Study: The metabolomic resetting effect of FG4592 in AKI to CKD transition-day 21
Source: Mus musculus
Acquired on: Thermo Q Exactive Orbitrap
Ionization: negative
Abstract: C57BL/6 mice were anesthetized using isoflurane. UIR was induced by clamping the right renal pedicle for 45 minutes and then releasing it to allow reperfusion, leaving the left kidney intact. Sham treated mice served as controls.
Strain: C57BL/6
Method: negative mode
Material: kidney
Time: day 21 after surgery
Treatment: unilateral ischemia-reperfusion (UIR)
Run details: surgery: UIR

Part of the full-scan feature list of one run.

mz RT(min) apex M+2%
136.039 0.83 9.7e4 -
173.081 0.83 6.6e4 -
158.081 0.84 3.7e5 -
275.880 0.84 2.7e4 -
117.018 0.84 2.7e5 -
215.032 0.84 6.5e4 -
166.043 0.84 5.9e4 -
194.914 0.84 5.4e4 -
123.027 0.84 4.0e4 -
124.039 0.85 3.1e5 -
113.023 0.85 1.4e5 -
142.050 0.85 3.2e5 -
208.934 0.85 3.2e5 -
130.050 0.85 2.4e5 -
144.065 0.85 2.3e5 -
147.065 0.85 5.4e4 -
313.931 0.86 4.9e4 -
194.896 0.87 5.7e4 -
126.029 0.87 1.8e5 -
127.013 0.88 2.1e5 -
112.984 0.89 4.6e5 -
130.050 0.89 2.2e5 -
194.913 0.89 5.5e4 -
274.094 0.89 4.9e4 -
112.984 0.90 4.1e5 -
193.910 0.90 2.8e4 -
117.018 0.92 2.3e5 -
116.070 0.96 2.6e5 -
196.909 0.96 1.2e5 -
125.034 0.98 1.8e5 -
273.891 0.98 6.2e4 -
112.984 0.99 4.2e5 -
273.884 0.99 3.5e5 -
171.065 0.99 4.0e4 -
278.982 0.99 2.8e4 -
130.086 1.00 6.2e5 -
192.911 1.00 4.7e5 -
134.046 1.00 4.1e5 -
196.903 1.00 3.8e5 -
135.893 1.00 1.7e5 -
155.009 1.00 2.6e4 -
286.081 1.00 2.5e4 -
152.001 1.00 3.9e4 -
137.023 1.01 3.0e5 -
195.050 1.03 1.1e5 -
119.033 1.03 8.2e4 -
270.889 1.04 8.8e4 -
343.995 1.04 3.1e4 -
125.034 1.05 1.8e5 -
140.985 1.05 1.1e5 -
269.014 1.05 3.4e4 -
216.853 1.06 2.6e5 -
365.002 1.06 2.6e4 -
342.044 1.07 3.0e4 -
214.859 1.07 2.7e4 -
240.051 1.08 8.3e4 -
217.853 1.08 6.6e4 -
404.095 1.08 5.6e4 -
424.037 1.08 4.3e4 -
302.052 1.08 4.6e5 -
419.988 1.08 3.9e5 5
502.014 1.08 3.5e4 -
346.992 1.08 3.1e4 -
257.078 1.08 2.8e4 -
418.111 1.08 2.5e4 -
363.069 1.08 5.6e4 -
308.008 1.08 3.9e4 -
345.058 1.08 3.7e4 -
417.994 1.08 3.1e4 -
316.890 1.09 6.0e4 -
96.959 1.09 5.3e4 -
523.169 1.09 2.5e4 -
130.086 1.10 5.6e5 -
294.831 1.10 1.7e5 -
261.026 1.10 6.2e4 -
196.895 1.10 6.0e4 -
324.919 1.10 4.3e4 -
274.873 1.10 3.0e4 -
264.019 1.10 1.7e5 -
388.994 1.10 8.3e4 -
145.013 1.10 3.5e4 -
567.030 1.10 3.3e4 -
231.014 1.10 2.4e4 -
289.068 1.11 2.7e5 -
331.958 1.11 1.1e5 -
369.000 1.11 5.5e4 -
410.034 1.11 4.0e4 -
235.046 1.11 3.6e4 -
380.016 1.11 3.2e4 -
205.035 1.13 5.0e5 -
87.007 1.13 5.0e5 -
338.989 1.13 4.8e5 -
372.971 1.13 3.7e5 -
293.998 1.13 2.2e5 -
196.975 1.13 2.0e5 -
238.986 1.13 1.2e5 -
271.057 1.13 9.3e4 -
371.975 1.13 8.5e4 -
241.002 1.13 8.2e4 -
85.028 1.13 7.9e4 -
306.029 1.13 5.8e4 -
226.986 1.13 5.5e4 -
303.084 1.13 4.8e4 -
376.100 1.13 4.1e4 -
317.099 1.13 2.7e4 -
503.039 1.13 2.7e4 -
184.954 1.15 5.0e5 -
551.026 1.15 4.8e5 -
290.945 1.15 4.5e5 -
210.991 1.15 3.9e5 -
175.024 1.15 3.8e5 -
424.050 1.15 3.0e5 -
501.043 1.15 2.2e5 -
125.034 1.15 1.9e5 -
365.053 1.15 1.4e5 -
157.013 1.15 1.0e5 -
466.060 1.15 9.4e4 -
363.034 1.15 8.7e4 -
92.673 1.15 4.9e4 -
388.065 1.15 4.9e4 -
273.943 1.15 4.8e4 -
140.964 1.15 4.5e4 -
217.015 1.15 4.3e4 -
185.954 1.15 4.0e4 -
130.997 1.15 3.6e4 -
154.997 1.15 3.6e4 -
452.045 1.15 3.3e4 -
364.057 1.15 3.1e4 -
288.951 1.15 3.0e4 -
178.061 1.15 2.6e4 -
130.086 1.17 5.4e5 -
124.039 1.17 3.2e5 -
391.033 1.17 2.8e5 -
166.974 1.17 1.1e5 -
161.008 1.17 4.1e4 -
192.037 1.17 3.0e4 -
184.985 1.18 6.3e5 -
85.028 1.18 1.3e5 -
141.054 1.18 2.4e4 -
275.089 1.20 2.8e5 -
232.939 1.20 1.8e5 -
196.885 1.20 1.7e5 -
98.964 1.20 1.2e5 -
168.980 1.23 6.0e5 -
316.044 1.23 5.5e5 -
88.986 1.23 3.7e5 -
207.014 1.23 2.7e5 -
135.017 1.23 2.7e5 -
152.985 1.23 2.4e5 -
174.040 1.23 1.9e5 -
116.981 1.23 1.4e5 -
254.982 1.23 1.4e5 -
179.996 1.23 1.2e5 -
159.029 1.23 1.1e5 -
118.997 1.23 1.1e5 -
195.991 1.23 1.0e5 -
162.048 1.23 7.0e4 -
156.029 1.23 6.5e4 -
200.056 1.26 3.2e5 -
272.993 1.26 2.0e5 -
182.996 1.26 1.3e5 -
254.034 1.26 9.6e4 -
187.024 1.26 4.3e4 -
212.998 1.26 3.6e4 -
394.039 1.28 5.2e5 -
261.073 1.28 3.2e5 -
306.939 1.28 2.6e5 -
202.071 1.28 1.6e5 -
236.023 1.28 7.5e4 -
242.078 1.28 6.7e4 -
258.038 1.30 6.4e5 -
88.039 1.30 5.8e5 -
203.067 1.30 3.8e5 -
189.051 1.30 3.6e5 -
392.061 1.30 2.5e5 -
216.051 1.30 2.5e5 -
248.023 1.30 2.2e5 -
322.045 1.30 2.0e5 -
283.991 1.30 2.0e5 -
273.038 1.30 1.7e5 -
233.078 1.30 1.6e5 -
204.051 1.30 1.1e5 -
184.061 1.30 7.7e4 -
273.073 1.30 4.4e4 -
333.059 1.33 6.1e5 -
367.069 1.33 6.1e5 -
242.043 1.33 4.7e5 -
251.052 1.33 4.5e5 -
406.076 1.33 3.7e5 -
116.070 1.33 3.3e5 -
234.062 1.33 3.0e5 -
188.056 1.33 2.9e5 -
393.048 1.33 2.3e5 -
185.056 1.33 1.7e5 -
223.044 1.33 1.4e5 -
305.045 1.33 8.0e4 -
105.018 1.35 5.8e5 -
99.007 1.35 4.5e5 -
103.002 1.35 3.5e5 -
92.673 1.35 3.3e5 -
158.045 1.35 3.1e5 -
85.028 1.35 2.5e5 -
288.997 1.35 1.5e5 -
297.076 1.35 9.0e4 -
161.008 1.38 5.1e5 -
383.047 1.38 3.7e5 -
313.017 1.38 3.3e5 -
409.043 1.38 1.8e5 -
293.045 1.38 9.7e4 -
321.131 1.40 5.8e5 -
137.023 1.40 2.8e5 -
172.060 1.40 2.3e5 -
207.050 1.43 4.3e5 -
290.089 1.43 3.9e5 -
206.066 1.43 3.7e5 -
89.020 1.43 3.0e5 -
248.023 1.43 2.6e5 -
293.100 1.43 2.5e5 -
170.045 1.43 1.5e5 -
316.035 1.43 8.7e4 -
116.034 1.45 5.7e5 -
151.025 1.45 4.4e5 -
307.115 1.45 4.2e5 -
132.037 1.45 4.0e5 -
102.018 1.45 3.7e5 -
133.049 1.45 1.8e5 -
325.162 1.47 6.3e5 -
308.043 1.47 2.7e5 -
267.072 1.47 2.1e5 -
287.088 1.47 1.3e5 -
283.104 1.50 3.2e5 -
154.995 1.50 3.1e5 -
309.023 1.50 3.0e5 -
307.151 1.50 2.5e5 -
164.956 1.50 2.2e5 -
231.098 1.50 1.7e5 -
270.901 1.50 1.1e5 -
206.103 1.52 6.2e5 -
282.907 1.52 5.8e5 -
350.894 1.52 5.8e5 -
388.889 1.52 5.4e5 -
304.927 1.52 4.9e5 -
171.026 1.52 3.8e5 -
472.850 1.52 3.7e5 -
220.965 1.52 3.2e5 -
298.881 1.52 3.2e5 -
372.915 1.52 2.8e5 -
146.081 1.52 2.8e5 -
188.092 1.52 2.7e5 -
198.944 1.52 2.7e5 -
189.040 1.52 2.7e5 -
172.985 1.52 2.4e5 -
164.037 1.52 2.0e5 -
152.977 1.52 1.3e5 -
187.072 1.52 1.3e5 -
218.103 1.52 1.1e5 -
224.999 1.52 6.4e4 -
236.939 1.55 5.8e5 -
404.863 1.55 5.6e5 -
252.913 1.55 5.1e5 -
336.875 1.55 5.0e5 -
151.060 1.55 4.9e5 -
229.059 1.55 2.8e5 -
486.809 1.55 2.3e5 -
221.066 1.55 1.7e5 -
199.069 1.55 1.1e5 -
354.862 1.55 1.1e5 -
187.001 1.55 1.1e5 -
302.911 1.55 9.8e4 -
84.989 1.55 8.4e4 -
286.875 1.55 7.4e4 -
141.018 1.55 7.1e4 -
375.139 1.55 6.3e4 -
122.023 1.57 4.9e5 -
220.082 1.57 4.3e5 -
166.061 1.57 2.5e5 -
298.060 1.57 1.3e5 -
334.860 1.57 1.1e5 -
318.885 1.57 1.1e5 -
180.930 1.57 9.9e4 -
171.019 1.57 6.8e4 -
166.017 1.60 5.8e5 -
337.095 1.60 5.7e5 -
239.077 1.60 2.8e5 -
310.115 1.60 2.8e5 -
253.093 1.60 1.2e5 -
132.065 1.60 1.1e5 -
163.024 1.60 6.8e4 -
306.088 1.62 6.2e5 -
256.059 1.62 2.7e5 -
116.927 1.62 2.0e5 -
141.066 1.62 1.9e5 -
147.065 1.62 1.8e5 -
115.919 1.62 1.3e5 -
174.040 1.62 1.3e5 -
156.077 1.62 1.2e5 -
158.045 1.62 1.2e5 -
174.101 1.62 9.9e4 -
211.083 1.62 8.5e4 -
192.033 1.62 8.4e4 -
185.092 1.62 7.8e4 -
208.082 1.62 3.6e4 -
187.108 1.64 1.9e5 -
255.987 1.64 1.2e5 -
252.120 1.64 9.4e4 -
159.076 1.64 7.3e4 -
257.983 1.64 5.1e4 -
358.082 1.64 4.1e4 -
245.125 1.64 3.6e4 -
342.087 1.64 3.4e4 -
109.028 1.64 3.3e4 -
228.064 1.64 2.5e4 -
209.066 1.67 6.0e5 -
87.007 1.67 5.1e5 -
215.994 1.67 4.5e5 -
387.115 1.67 2.8e5 -
230.997 1.67 2.6e5 -
171.076 1.67 2.4e5 -
149.006 1.67 2.1e5 -
91.002 1.67 2.0e5 -
231.968 1.67 2.0e5 -
250.050 1.67 1.2e5 -
335.158 1.67 1.1e5 -
149.003 1.67 1.1e5 -
341.110 1.67 1.1e5 -
711.221 1.67 1.0e5 -
210.098 1.67 5.7e4 -
143.045 1.67 4.9e4 -
184.060 1.67 4.8e4 -
102.055 1.67 3.1e4 -
147.019 1.67 2.8e4 -
298.025 1.69 2.5e5 -
328.071 1.69 2.4e5 -
196.072 1.69 1.2e5 -
665.216 1.69 7.8e4 -
299.099 1.69 6.3e4 -
145.049 1.72 5.6e5 -
96.968 1.72 4.3e5 -
187.119 1.72 1.1e5 -
224.113 1.72 4.5e4 -
143.053 1.72 3.4e4 -
232.046 1.72 3.2e4 -
102.000 1.72 3.2e4 -
222.098 1.75 2.9e5 -
326.979 1.75 7.8e4 -
268.104 1.75 7.4e4 -
288.120 1.75 7.1e4 -
173.045 1.75 6.3e4 -
246.075 1.75 5.1e4 -
345.214 1.75 3.3e4 -
201.124 1.75 2.9e4 -
157.061 1.75 2.7e4 -
100.002 1.75 2.6e4 -
196.984 1.75 2.4e4 -
208.028 1.77 5.1e5 -
549.168 1.77 3.6e5 -
144.029 1.77 2.7e5 -
159.065 1.77 2.4e5 -
100.039 1.77 1.2e5 -
316.115 1.77 9.1e4 -
305.136 1.77 7.5e4 -
232.082 1.77 5.0e4 -
153.066 1.77 4.7e4 -
202.071 1.78 5.1e5 -
261.008 1.78 4.8e5 -
162.022 1.78 3.2e5 -
296.045 1.78 2.2e5 -
222.044 1.78 2.1e5 -
324.076 1.78 2.1e5 -
261.055 1.78 2.0e5 -
183.006 1.78 1.8e5 -
187.072 1.78 1.6e5 -
291.066 1.78 1.3e5 -
310.061 1.78 1.2e5 -
294.066 1.78 9.9e4 -
112.003 1.78 9.6e4 -
112.039 1.78 8.2e4 -
199.072 1.78 7.8e4 -
198.076 1.78 6.1e4 -
216.087 1.78 5.6e4 -
246.955 1.78 5.0e4 -
224.023 1.78 4.4e4 -
293.136 1.78 4.1e4 -
248.078 1.78 3.2e4 -
214.071 1.78 3.2e4 -
309.077 1.78 3.1e4 -
161.023 1.78 2.9e4 -
237.061 1.78 2.9e4 -
259.130 1.78 2.5e4 -
226.039 1.78 2.5e4 -
103.002 1.78 2.4e4 -
160.060 1.81 5.1e5 -
201.087 1.81 3.8e5 -
247.130 1.81 3.5e5 -
239.115 1.81 3.3e5 -
187.108 1.81 3.2e5 -
137.023 1.81 3.0e5 -
169.061 1.81 2.9e5 -
173.008 1.81 2.1e5 -
142.997 1.81 2.1e5 -
